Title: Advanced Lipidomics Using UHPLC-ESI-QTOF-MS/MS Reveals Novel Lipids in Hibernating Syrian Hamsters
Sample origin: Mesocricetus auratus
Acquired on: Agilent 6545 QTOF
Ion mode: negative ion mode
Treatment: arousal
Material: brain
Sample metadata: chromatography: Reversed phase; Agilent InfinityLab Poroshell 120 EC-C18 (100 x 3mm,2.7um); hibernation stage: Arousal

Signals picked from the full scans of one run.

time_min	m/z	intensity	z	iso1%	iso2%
2.41	529.194	1.1e3	-	-	-
2.41	655.245	1.0e3	1	43	-
2.41	411.214	1.0e3	-	-	-
2.41	447.191	1.6e3	-	-	-
2.41	191.180	1.5e3	-	-	-
2.41	735.522	1.1e3	1	55	-
2.44	313.238	3.7e3	1	26	-
2.44	502.293	1.3e3	1	37	-
2.44	634.336	1.2e3	1	53	-
2.46	143.071	1.2e3	-	-	-
2.47	648.351	1.2e3	1	46	-
2.50	452.277	7.4e3	1	29	6
2.50	380.280	2.5e3	1	33	-
2.50	298.246	1.1e3	-	-	-
2.51	534.281	1.2e3	-	-	-
2.51	356.280	4.7e3	1	28	-
2.51	394.296	1.8e3	1	30	-
2.52	361.259	6.6e3	1	20	-
2.52	473.282	1.8e3	1	44	24
2.52	349.274	1.7e3	1	28	-
2.52	296.259	1.1e3	-	-	-
2.53	449.267	2.8e3	1	28	-
2.54	281.248	4.8e3	-	-	-
2.54	654.361	1.6e3	1	41	23
2.54	429.287	1.5e3	1	24	-
2.54	373.270	9.4e2	-	-	-
2.55	668.377	1.2e3	-	-	-
2.56	282.252	1.2e3	-	-	-
2.56	652.381	1.2e3	1	43	-
2.56	387.216	1.1e3	-	-	-
2.57	467.238	6.3e3	1	25	-
2.57	388.210	2.1e3	1	25	-
2.57	723.541	1.3e3	1	49	22
2.57	383.291	1.2e3	-	-	-
2.57	521.210	9.3e2	-	-	-
2.57	303.877	9.3e2	-	-	-
2.58	580.361	7.7e3	1	27	9
2.58	629.454	5.9e3	1	44	15
2.58	259.243	5.8e3	1	27	-
2.58	1224.233	3.5e3	1	49	16
